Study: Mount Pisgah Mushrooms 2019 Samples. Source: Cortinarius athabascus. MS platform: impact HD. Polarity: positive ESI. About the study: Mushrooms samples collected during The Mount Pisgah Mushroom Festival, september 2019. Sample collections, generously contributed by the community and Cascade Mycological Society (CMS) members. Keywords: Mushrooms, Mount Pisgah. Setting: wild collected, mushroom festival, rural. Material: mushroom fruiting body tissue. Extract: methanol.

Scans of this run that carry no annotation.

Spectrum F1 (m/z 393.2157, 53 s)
357.193 13
355.177 19
309.169 45
307.153 25
231.127 10
230.122 100
216.105 12
212.111 24
164.086 23
116.045 10

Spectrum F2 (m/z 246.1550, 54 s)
246.155 9
231.097 6
187.076 8
185.088 36
144.078 14
144.054 4
86.067 12
86.002 6
84.999 100
84.051 5

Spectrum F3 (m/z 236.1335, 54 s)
236.134 100
234.134 14
192.082 6
162.072 5
133.063 7
132.056 31
130.043 5
120.055 29
105.042 7
103.027 5

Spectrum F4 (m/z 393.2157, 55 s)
357.193 12
355.178 20
309.170 38
307.155 27
231.127 11
230.123 100
216.107 14
212.111 23
164.086 19
150.069 11

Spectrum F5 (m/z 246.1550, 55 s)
246.154 10
231.097 9
187.077 7
185.088 34
168.061 4
158.074 4
144.079 10
86.067 15
86.002 5
84.999 100

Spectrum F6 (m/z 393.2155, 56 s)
357.192 11
355.177 21
309.170 39
307.154 30
231.127 11
230.123 100
216.106 11
212.111 21
164.086 22
150.069 11

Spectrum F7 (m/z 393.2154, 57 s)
357.192 11
355.177 20
309.169 35
307.154 29
231.126 11
230.123 100
216.106 14
212.111 17
164.086 27
150.069 12

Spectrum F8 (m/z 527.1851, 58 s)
365.128 67
348.102 51
347.114 51
274.094 67
256.082 58
230.066 78
229.081 45
228.049 42
188.051 100
156.059 46

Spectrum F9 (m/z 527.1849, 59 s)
365.125 81
348.101 48
330.089 39
274.093 78
256.082 55
247.093 57
230.065 90
228.049 51
188.051 100
156.057 35

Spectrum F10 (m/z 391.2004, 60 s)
357.192 10
355.177 24
309.170 39
307.154 32
230.122 100
216.106 23
212.110 18
188.051 12
164.086 22
150.069 16

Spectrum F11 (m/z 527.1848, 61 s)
365.125 77
347.114 44
330.088 48
274.094 77
256.083 52
247.093 50
230.065 82
229.081 50
188.052 100
156.059 36

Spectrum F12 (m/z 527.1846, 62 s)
365.124 75
347.114 53
330.087 44
274.095 83
256.082 48
247.092 56
230.065 87
229.081 42
228.049 52
188.051 100

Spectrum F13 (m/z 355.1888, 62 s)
355.188 99
310.176 15
309.181 88
249.144 11
182.099 8
156.055 36
136.038 12
132.057 11
111.047 7
110.044 100

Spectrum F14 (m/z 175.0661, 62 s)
175.066 100
173.051 2
160.042 5
148.043 5
147.069 2
147.032 40
134.024 12
133.028 4
119.035 2
114.028 2

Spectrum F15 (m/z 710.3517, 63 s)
710.351 100
622.028 5
565.293 3
564.290 6
448.238 8
433.246 8
432.244 25
416.248 9
365.101 3
229.140 3

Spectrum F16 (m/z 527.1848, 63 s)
365.125 92
347.114 63
330.087 55
274.095 100
256.083 63
247.092 73
230.065 97
228.050 75
188.051 83
156.058 65

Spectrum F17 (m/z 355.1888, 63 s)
355.189 96
310.180 16
309.180 100
249.144 12
156.055 43
136.038 13
111.048 8
110.044 94
95.033 9
86.067 7

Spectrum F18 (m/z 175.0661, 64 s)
175.066 100
173.049 3
160.041 4
157.053 3
148.039 4
147.069 2
147.032 41
134.025 9
133.026 3
119.036 2

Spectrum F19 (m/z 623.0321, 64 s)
623.032 100
558.016 29
540.004 97
477.985 33
475.989 17
455.984 15
415.968 9
413.973 10
393.963 20
331.943 10

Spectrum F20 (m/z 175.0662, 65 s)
175.066 100
173.053 2
160.042 4
157.053 2
148.043 4
147.032 35
134.024 11
133.027 4
120.020 2
114.027 2

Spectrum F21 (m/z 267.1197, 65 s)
231.049 6
203.055 6
166.066 20
146.038 6
136.039 15
121.056 9
120.055 100
110.045 7
84.998 7
74.029 8

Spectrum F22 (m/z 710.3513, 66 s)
710.351 100
622.031 3
564.288 7
448.240 9
433.245 6
432.245 21
417.248 4
416.247 10
251.120 3
229.137 3

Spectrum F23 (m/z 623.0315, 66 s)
623.031 100
558.014 31
541.008 10
540.003 77
477.987 32
475.990 14
455.983 14
415.966 10
413.970 8
393.962 18

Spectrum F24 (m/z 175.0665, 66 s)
175.066 100
173.051 3
160.042 5
157.054 3
148.044 3
147.033 44
134.024 14
133.027 4
130.039 2
114.029 2

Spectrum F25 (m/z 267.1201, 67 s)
203.056 7
166.065 22
136.038 23
122.044 10
121.057 9
120.055 100
110.046 10
103.027 7
91.025 7
74.029 10

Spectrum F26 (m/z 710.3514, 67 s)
710.352 100
622.035 3
564.288 6
548.290 2
449.240 3
448.237 10
433.246 8
432.244 26
417.251 3
416.249 12

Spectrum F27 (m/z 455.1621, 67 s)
455.161 33
294.104 19
293.101 100
275.089 36
233.076 17
229.138 27
215.064 10
187.067 56
116.045 29
86.067 9

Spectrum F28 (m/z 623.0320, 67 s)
623.032 100
558.016 26
540.004 79
477.985 34
475.988 19
455.982 16
415.964 11
413.971 9
393.963 19
331.945 12

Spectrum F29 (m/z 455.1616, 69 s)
455.160 38
294.102 18
293.101 100
275.089 34
233.077 19
229.138 27
215.065 13
187.067 55
173.051 8
116.045 19

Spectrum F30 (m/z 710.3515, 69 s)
710.350 100
580.282 3
565.293 3
564.287 5
448.239 8
433.246 7
432.244 25
417.252 3
416.249 11
174.067 2

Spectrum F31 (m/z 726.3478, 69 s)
726.347 100
724.331 24
564.291 5
562.266 3
492.166 2
433.247 9
432.244 36
431.234 7
430.228 26
145.025 2

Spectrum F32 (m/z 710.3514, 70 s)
710.352 100
622.034 3
565.296 2
564.291 4
448.238 9
433.245 4
432.244 23
417.251 3
416.250 12
251.122 2

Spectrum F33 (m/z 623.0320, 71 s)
623.033 100
558.015 21
540.004 75
477.986 32
475.990 18
455.982 13
415.968 10
413.969 10
393.964 17
351.951 7

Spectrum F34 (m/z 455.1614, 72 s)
455.160 34
294.104 18
293.101 100
275.090 26
233.076 16
229.139 27
215.066 8
187.067 53
173.050 9
116.044 23

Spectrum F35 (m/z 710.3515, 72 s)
710.351 100
564.291 5
548.294 2
449.241 2
448.239 7
433.248 5
432.243 20
417.255 3
416.249 12
174.068 1

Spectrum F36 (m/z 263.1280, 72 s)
170.038 18
159.069 17
146.036 27
144.060 20
132.057 29
120.056 100
103.027 13
86.067 97
84.999 18
84.015 17

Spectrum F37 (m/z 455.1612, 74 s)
455.160 33
294.104 19
293.101 100
276.093 9
275.088 28
233.076 20
229.138 18
215.064 9
187.068 58
116.045 21

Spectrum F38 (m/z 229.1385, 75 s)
214.070 4
211.068 13
196.057 10
168.060 6
117.048 6
116.045 100
86.067 49
72.049 32
71.037 3
70.033 34

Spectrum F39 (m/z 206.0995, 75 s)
206.097 8
175.063 24
174.058 66
173.051 100
159.073 11
148.041 18
147.036 11
146.037 28
118.039 16
70.033 67

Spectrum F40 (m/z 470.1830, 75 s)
255.091 21
254.088 100
227.095 21
226.092 80
208.079 45
180.993 53
152.012 21
142.027 90
124.998 71
116.044 25

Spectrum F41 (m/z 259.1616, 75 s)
200.109 71
154.101 100
146.070 22
146.036 14
130.062 18
128.057 21
125.070 27
98.032 34
86.068 14
86.031 16

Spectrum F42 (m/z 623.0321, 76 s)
623.031 100
558.016 29
541.004 9
540.003 85
477.986 32
475.990 16
455.983 15
415.966 12
413.970 11
393.963 16

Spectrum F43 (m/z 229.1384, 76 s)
214.069 7
211.069 14
197.064 3
196.058 16
168.060 9
117.048 4
116.045 100
86.067 47
72.049 48
70.033 34

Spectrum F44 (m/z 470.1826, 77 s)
254.087 100
229.138 17
226.091 73
208.078 45
198.021 25
180.993 66
142.027 86
124.998 87
116.044 16
86.067 17

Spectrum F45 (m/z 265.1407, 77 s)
207.046 9
203.054 13
166.065 16
120.055 100
116.043 12
110.045 13
103.028 9
86.066 13
84.999 13
72.048 19

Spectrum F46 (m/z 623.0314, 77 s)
623.031 100
558.014 27
541.005 9
540.003 83
477.984 30
475.991 17
455.984 15
415.966 11
413.972 13
393.963 14

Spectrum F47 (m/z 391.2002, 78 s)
355.177 30
309.169 41
307.153 38
231.126 13
230.123 100
216.106 32
212.110 15
198.094 13
164.085 19
150.069 24

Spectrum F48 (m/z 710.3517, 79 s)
710.351 100
622.028 1
565.295 2
564.291 4
548.297 2
433.248 6
432.244 20
417.252 5
416.248 16
174.066 1

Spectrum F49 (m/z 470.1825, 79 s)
254.087 94
227.092 21
226.091 74
212.075 18
208.079 66
198.022 22
180.993 80
142.027 93
124.998 100
86.068 21

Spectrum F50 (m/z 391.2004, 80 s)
355.177 29
309.169 37
307.154 38
231.126 15
230.123 100
216.106 34
212.111 20
164.086 18
150.069 25
116.045 11

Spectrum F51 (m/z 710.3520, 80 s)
710.350 100
622.028 2
565.296 2
564.290 7
434.246 1
433.248 9
432.244 25
417.251 3
416.247 10
174.067 2

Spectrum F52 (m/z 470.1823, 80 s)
254.087 100
229.139 22
226.091 80
208.079 55
180.994 52
144.057 21
142.027 78
130.062 25
124.999 82
86.067 31

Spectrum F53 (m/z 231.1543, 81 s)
229.080 12
211.070 22
196.057 8
168.058 6
132.077 7
116.045 56
86.067 45
73.053 4
72.049 100
70.033 22

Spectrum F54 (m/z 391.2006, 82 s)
355.177 27
309.170 36
307.154 33
231.125 12
230.123 100
216.106 26
212.111 19
198.094 11
164.086 14
150.069 23

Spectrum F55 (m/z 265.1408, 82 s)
203.055 8
156.054 9
122.046 10
120.055 100
116.045 12
110.045 9
103.026 15
84.999 8
84.051 8
72.049 37

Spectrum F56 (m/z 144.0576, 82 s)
144.057 100
142.041 13
128.026 10
127.030 13
118.037 13
117.033 42
116.034 19
115.028 86
91.026 36
86.030 8

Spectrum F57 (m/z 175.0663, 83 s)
175.066 100
173.051 2
160.042 5
148.041 5
147.069 2
147.033 42
134.024 12
133.028 4
130.041 2
120.019 2

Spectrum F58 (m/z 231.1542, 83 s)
229.081 39
212.072 10
211.069 65
196.059 10
183.072 11
155.037 9
116.045 100
86.066 52
72.050 38
70.033 34

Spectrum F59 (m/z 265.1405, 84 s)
166.064 11
136.037 7
122.046 8
120.056 100
110.045 14
103.026 14
86.067 9
84.999 8
72.049 26
70.034 16

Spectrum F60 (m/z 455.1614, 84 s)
455.160 32
294.105 17
293.101 100
275.089 28
233.076 19
216.072 7
215.064 9
188.071 8
187.067 54
173.051 8

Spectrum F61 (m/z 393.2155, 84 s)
355.177 28
309.169 48
307.153 35
230.123 100
216.106 46
212.110 21
198.094 17
182.098 12
164.085 18
150.069 31

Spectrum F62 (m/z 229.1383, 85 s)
212.071 13
211.069 100
185.086 8
183.072 11
144.021 7
116.045 74
110.044 9
86.067 44
72.051 10
70.033 26

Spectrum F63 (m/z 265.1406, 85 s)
166.065 14
136.038 7
121.058 10
120.055 100
116.043 8
110.044 9
103.026 10
84.999 8
72.050 25
70.033 10

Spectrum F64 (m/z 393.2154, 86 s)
355.177 26
309.169 54
307.154 40
231.126 12
230.123 100
216.106 43
212.111 20
198.094 16
164.086 18
150.069 36

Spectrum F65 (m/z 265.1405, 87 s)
220.068 5
166.065 12
121.057 7
120.055 100
116.046 6
110.045 7
103.026 7
84.051 5
72.049 25
70.033 6

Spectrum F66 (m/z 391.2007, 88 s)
355.177 26
309.169 44
307.155 37
231.127 10
230.123 100
216.106 32
212.111 17
198.094 10
164.086 16
150.069 24

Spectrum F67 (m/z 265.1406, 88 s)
166.066 9
135.068 7
121.057 10
120.055 100
116.046 8
110.044 9
103.026 11
84.998 8
84.051 10
72.050 23

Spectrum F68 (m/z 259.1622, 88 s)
200.110 61
193.077 12
171.041 11
154.100 100
146.069 18
128.049 19
125.071 19
100.048 11
98.032 37
86.030 12

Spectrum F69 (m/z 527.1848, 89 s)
365.126 98
348.099 41
347.114 49
330.087 43
274.093 77
256.082 64
247.094 50
230.065 100
229.081 51
228.049 55

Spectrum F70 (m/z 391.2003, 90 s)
355.177 31
309.169 36
307.154 38
231.125 12
230.123 100
216.106 28
212.111 19
210.094 10
164.086 18
150.069 23

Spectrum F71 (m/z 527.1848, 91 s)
365.125 89
347.114 56
330.088 55
274.094 82
256.082 57
247.093 72
230.065 100
229.081 59
228.050 52
188.051 49

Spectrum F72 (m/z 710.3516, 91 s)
710.351 100
622.030 2
565.292 3
564.289 10
434.247 1
433.246 10
432.243 40
414.230 1
174.067 3
87.014 1

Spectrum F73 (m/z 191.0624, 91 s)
191.063 100
176.038 2
173.049 1
164.036 2
163.029 28
150.019 10
149.023 2
145.053 7
135.068 5
135.031 10

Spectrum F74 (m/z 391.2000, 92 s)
355.178 30
309.169 32
307.153 36
231.126 15
230.122 100
216.106 19
212.111 16
164.085 14
150.068 20
116.045 10

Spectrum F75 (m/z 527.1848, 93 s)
365.127 93
347.113 44
330.088 47
274.094 79
256.082 68
247.092 60
230.065 100
229.080 43
228.050 56
188.052 48

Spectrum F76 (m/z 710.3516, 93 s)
710.351 100
622.026 2
565.293 4
564.290 11
434.249 1
433.248 12
432.244 43
416.250 1
414.231 1
174.067 2

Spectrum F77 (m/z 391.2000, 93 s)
355.177 33
309.170 31
307.154 43
231.126 16
230.123 100
216.106 21
212.111 17
164.086 22
150.069 15
116.044 12

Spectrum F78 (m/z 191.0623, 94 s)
191.062 100
189.048 2
176.037 2
164.035 3
163.029 30
150.020 9
149.024 2
145.053 6
135.067 4
135.031 10

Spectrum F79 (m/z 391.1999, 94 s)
355.177 31
309.169 26
307.154 41
231.126 12
230.122 100
216.107 11
212.111 18
164.086 12
150.069 14
116.045 12

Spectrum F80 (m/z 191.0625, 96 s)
191.063 100
164.049 2
164.033 2
163.029 27
150.020 10
149.025 2
145.053 7
135.067 5
135.031 10
108.054 2

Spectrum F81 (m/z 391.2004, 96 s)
355.176 29
309.169 21
307.153 32
231.127 14
230.122 100
216.108 16
212.111 18
164.085 13
150.068 15
116.044 13

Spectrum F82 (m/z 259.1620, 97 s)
200.110 91
188.052 13
154.100 100
146.070 17
146.038 13
128.057 26
125.072 27
120.054 11
98.032 38
86.031 14

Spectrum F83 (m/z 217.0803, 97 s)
217.079 3
199.068 16
171.071 4
158.057 9
157.054 100
144.057 14
130.041 3
118.040 4
117.033 2
103.027 8

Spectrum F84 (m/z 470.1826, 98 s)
254.088 100
227.094 17
226.091 64
212.076 20
208.080 39
180.994 21
142.027 34
130.062 27
124.998 41
97.000 14

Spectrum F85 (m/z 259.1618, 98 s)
200.110 70
188.051 16
154.100 100
146.069 17
146.039 11
128.056 22
125.070 26
120.055 16
98.032 31
86.031 15

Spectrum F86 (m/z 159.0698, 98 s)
159.070 56
144.041 2
132.057 4
119.042 10
118.039 100
117.032 29
115.029 3
104.023 2
92.029 5
91.025 67

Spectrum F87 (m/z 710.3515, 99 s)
710.351 100
622.026 1
565.293 4
564.290 11
434.248 2
433.248 13
432.243 45
414.234 2
174.067 1
87.015 1

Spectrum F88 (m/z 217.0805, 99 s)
217.080 4
199.068 20
171.070 4
158.057 8
157.054 100
144.057 11
143.049 1
130.040 3
118.039 3
103.027 6

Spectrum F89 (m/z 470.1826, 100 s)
290.111 19
254.087 100
226.091 94
208.079 49
194.063 26
180.994 43
142.027 47
130.062 27
124.998 53
97.000 23

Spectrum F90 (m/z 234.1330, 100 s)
234.133 100
172.075 3
171.071 22
149.048 1
147.079 1
146.074 4
134.069 3
133.064 27
132.056 12
118.039 6

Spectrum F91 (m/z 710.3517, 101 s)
710.351 100
622.028 1
565.296 4
564.290 12
434.246 2
433.247 13
432.244 44
414.230 1
174.066 2
87.014 2

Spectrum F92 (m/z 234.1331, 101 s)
234.133 100
216.123 1
172.074 2
171.071 12
147.079 2
146.074 4
134.070 3
133.064 29
132.057 11
118.040 5

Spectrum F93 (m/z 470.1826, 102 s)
254.087 100
226.091 88
212.073 20
209.083 23
208.079 73
180.993 59
152.012 23
142.026 72
130.062 26
124.998 75

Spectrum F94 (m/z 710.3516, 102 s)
710.351 100
622.026 1
565.294 4
564.289 12
434.251 1
433.247 12
432.244 39
430.227 1
414.230 1
174.066 2

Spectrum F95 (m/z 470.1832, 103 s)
290.109 18
254.088 100
226.091 60
208.079 53
180.994 41
152.012 15
142.027 45
130.062 21
124.998 55
97.001 13

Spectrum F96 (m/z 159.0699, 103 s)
159.070 77
143.051 2
130.040 4
119.043 10
118.039 100
117.031 28
115.030 2
105.030 2
92.029 6
91.025 89

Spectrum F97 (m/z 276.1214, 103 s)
259.129 15
189.054 9
188.051 100
170.039 11
159.070 11
146.037 50
144.057 18
132.057 8
130.040 7
118.039 7

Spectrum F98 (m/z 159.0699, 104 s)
159.070 58
144.051 2
140.011 1
119.043 7
118.039 100
117.031 31
104.022 4
103.014 1
92.028 5
91.025 71

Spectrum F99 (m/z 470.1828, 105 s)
254.087 97
226.091 98
208.079 59
198.021 26
180.994 60
152.011 22
142.026 90
124.998 100
97.001 23
86.067 19

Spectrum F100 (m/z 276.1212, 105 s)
259.130 31
233.113 15
207.095 20
189.056 9
188.052 100
170.040 15
159.069 9
146.038 56
144.058 17
118.039 12
